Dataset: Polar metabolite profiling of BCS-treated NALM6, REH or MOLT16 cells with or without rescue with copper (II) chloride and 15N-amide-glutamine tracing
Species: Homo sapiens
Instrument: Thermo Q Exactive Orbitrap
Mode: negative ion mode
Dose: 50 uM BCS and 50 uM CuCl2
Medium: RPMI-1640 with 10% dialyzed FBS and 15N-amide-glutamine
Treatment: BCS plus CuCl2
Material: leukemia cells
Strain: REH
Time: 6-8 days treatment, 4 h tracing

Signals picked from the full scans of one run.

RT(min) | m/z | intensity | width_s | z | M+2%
19.12 | 400.847 | 5.3e5 | 21 | - | -
19.12 | 294.890 | 4.7e5 | 17 | - | -
19.12 | 468.856 | 3.8e5 | 9 | - | -
19.12 | 228.839 | 3.6e5 | 19 | - | -
19.12 | 931.193 | 3.4e5 | 19 | - | -
19.12 | 82.973 | 3.2e5 | 29 | - | -
19.12 | 266.930 | 3.1e5 | 28 | - | -
19.12 | 356.905 | 2.9e5 | 20 | - | -
19.12 | 244.964 | 2.8e5 | 10 | - | -
19.12 | 73.978 | 2.8e5 | 12 | - | -
19.12 | 400.904 | 2.8e5 | 20 | - | -
19.12 | 220.920 | 2.4e5 | 9 | - | -
19.12 | 440.829 | 2.4e5 | 14 | - | -
19.12 | 331.894 | 2.1e5 | 4 | - | -
19.12 | 706.781 | 1.9e5 | 6 | - | -
19.12 | 294.768 | 1.9e5 | 9 | - | -
19.12 | 377.910 | 1.8e5 | 14 | - | -
19.14 | 588.836 | 2.5e5 | 21 | - | -
19.14 | 661.450 | 2.2e5 | 9 | - | -
19.15 | 348.889 | 1.7e6 | 19 | - | -
19.15 | 294.921 | 5.8e5 | 29 | - | -
19.15 | 185.977 | 5.1e5 | 30 | - | -
19.15 | 633.796 | 4.6e5 | 21 | - | -
19.15 | 188.932 | 4.3e5 | 6 | - | -
19.15 | 288.888 | 3.6e5 | 17 | - | -
19.15 | 420.865 | 3.6e5 | 13 | - | -
19.15 | 378.886 | 3.6e5 | 25 | - | -
19.15 | 803.070 | 3.3e5 | 16 | - | -
19.15 | 601.806 | 2.6e5 | 16 | - | -
19.15 | 951.190 | 2.4e5 | 13 | - | -
19.15 | 369.386 | 2.3e5 | 6 | - | -
19.15 | 684.109 | 2.0e5 | 13 | - | -
19.15 | 228.914 | 1.9e5 | 3 | - | -
19.15 | 697.106 | 1.8e5 | 4 | - | -
19.15 | 336.891 | 1.7e5 | 9 | - | -
19.17 | 376.907 | 1.6e6 | 26 | - | -
19.17 | 838.057 | 8.1e5 | 33 | - | -
19.17 | 944.022 | 6.3e5 | 17 | - | -
19.17 | 343.897 | 4.9e5 | 21 | - | -
19.17 | 772.746 | 4.4e5 | 20 | - | -
19.17 | 163.995 | 3.5e5 | 35 | - | -
19.17 | 860.383 | 3.1e5 | 12 | - | -
19.17 | 150.964 | 3.0e5 | 12 | - | -
19.17 | 767.748 | 2.6e5 | 7 | - | -
19.17 | 116.964 | 2.4e5 | 9 | - | -
19.17 | 790.074 | 2.2e5 | 7 | - | -
19.17 | 100.002 | 2.1e5 | 16 | - | -
19.17 | 417.862 | 2.1e5 | 6 | - | -
19.17 | 225.970 | 2.0e5 | 6 | - | -
19.20 | 188.949 | 3.6e5 | 13 | - | -
19.20 | 388.888 | 2.3e5 | 4 | - | -
19.20 | 73.978 | 2.1e5 | 12 | - | -
19.20 | 383.890 | 1.9e5 | 20 | - | -
19.20 | 188.871 | 1.7e5 | 16 | - | -
19.22 | 124.003 | 4.0e5 | 4 | - | -
19.22 | 315.402 | 2.9e5 | 22 | - | -
19.22 | 74.025 | 2.7e5 | 15 | - | -
19.22 | 896.038 | 2.3e5 | 7 | - | -
19.22 | 268.940 | 2.2e5 | 10 | - | -
19.25 | 162.954 | 7.0e5 | 9 | - | -
19.25 | 163.016 | 3.7e5 | 16 | - | -
19.25 | 873.713 | 1.8e5 | 20 | - | -
19.27 | 188.933 | 3.0e5 | 7 | - | -
19.29 | 140.980 | 2.5e6 | 16 | - | -
19.29 | 80.965 | 4.0e5 | 87 | - | -
19.29 | 966.011 | 3.1e5 | 13 | - | -
19.29 | 188.950 | 3.0e5 | 15 | - | -
19.31 | 228.843 | 2.3e5 | 5 | - | -
19.32 | 124.973 | 3.9e5 | 13 | - | -
19.34 | 124.003 | 3.5e5 | 9 | - | -
19.37 | 154.949 | 1.9e5 | 7 | - | -
19.37 | 228.917 | 1.7e5 | 9 | - | -
19.39 | 162.969 | 5.0e5 | 9 | - | -
19.39 | 898.206 | 2.0e5 | 12 | - | -
19.39 | 789.739 | 1.8e5 | 16 | - | -
19.44 | 200.959 | 2.2e5 | 27 | - | -
19.56 | 852.711 | 2.0e5 | 12 | - | -
19.59 | 116.961 | 6.4e5 | 6 | - | -
19.59 | 620.785 | 3.2e5 | 9 | 1 | -
19.59 | 693.763 | 3.2e5 | 9 | 1 | -
19.59 | 726.749 | 3.0e5 | 10 | - | -
19.59 | 746.746 | 2.8e5 | 10 | 1 | -
19.59 | 779.731 | 2.4e5 | 9 | - | -
19.59 | 832.713 | 2.1e5 | 9 | - | -
19.59 | 799.728 | 1.8e5 | 9 | 1 | -
19.61 | 673.767 | 3.8e5 | 9 | - | -
19.61 | 567.803 | 2.2e5 | 8 | 1 | -
19.61 | 408.856 | 6.0e5 | 9 | 1 | -
19.61 | 734.736 | 3.3e5 | 8 | 1 | -
19.61 | 640.781 | 3.0e5 | 9 | 1 | -
19.61 | 562.800 | 2.6e5 | 11 | 1 | 13
19.61 | 946.665 | 2.4e5 | 9 | 1 | -
19.63 | 648.768 | 2.1e5 | 6 | 1 | -
19.63 | 681.754 | 1.9e5 | 6 | 1 | -
19.64 | 628.772 | 4.5e5 | 9 | 1 | 10
19.64 | 355.873 | 4.4e5 | 9 | - | -
19.64 | 375.870 | 4.4e5 | 9 | 1 | -
19.64 | 840.701 | 3.7e5 | 9 | - | -
19.64 | 701.750 | 1.9e5 | 8 | 1 | -
19.64 | 595.786 | 1.7e5 | 5 | 1 | -
19.66 | 456.835 | 6.9e5 | 11 | - | -
19.66 | 416.843 | 1.5e6 | 11 | 1 | 6
19.66 | 350.871 | 1.3e6 | 13 | 1 | 7
19.66 | 522.807 | 4.8e5 | 10 | 1 | -
19.66 | 99.009 | 3.5e5 | 59 | - | -
19.66 | 856.674 | 2.4e5 | 8 | - | -
19.68 | 644.746 | 2.4e5 | 8 | 1 | 18
19.68 | 363.861 | 2.2e5 | 9 | 1 | -
19.69 | 310.878 | 1.9e6 | 14 | - | -
19.69 | 750.710 | 2.0e5 | 8 | - | -
19.69 | 578.774 | 1.9e5 | 8 | 1 | 26
19.71 | 538.781 | 3.4e5 | 9 | 1 | 12
19.71 | 472.809 | 4.6e5 | 10 | 1 | 16
19.71 | 424.830 | 2.8e5 | 6 | 1 | -
19.71 | 660.720 | 2.0e5 | 6 | 1 | 18
19.73 | 432.817 | 9.5e5 | 9 | 1 | 12
19.74 | 366.845 | 9.5e5 | 12 | 1 | 13
19.74 | 206.912 | 3.1e5 | 20 | - | -
19.76 | 554.755 | 2.6e5 | 9 | 1 | 23
19.76 | 488.783 | 3.8e5 | 11 | - | -
19.78 | 448.791 | 7.4e5 | 12 | - | -
19.81 | 570.729 | 2.6e5 | 12 | - | -
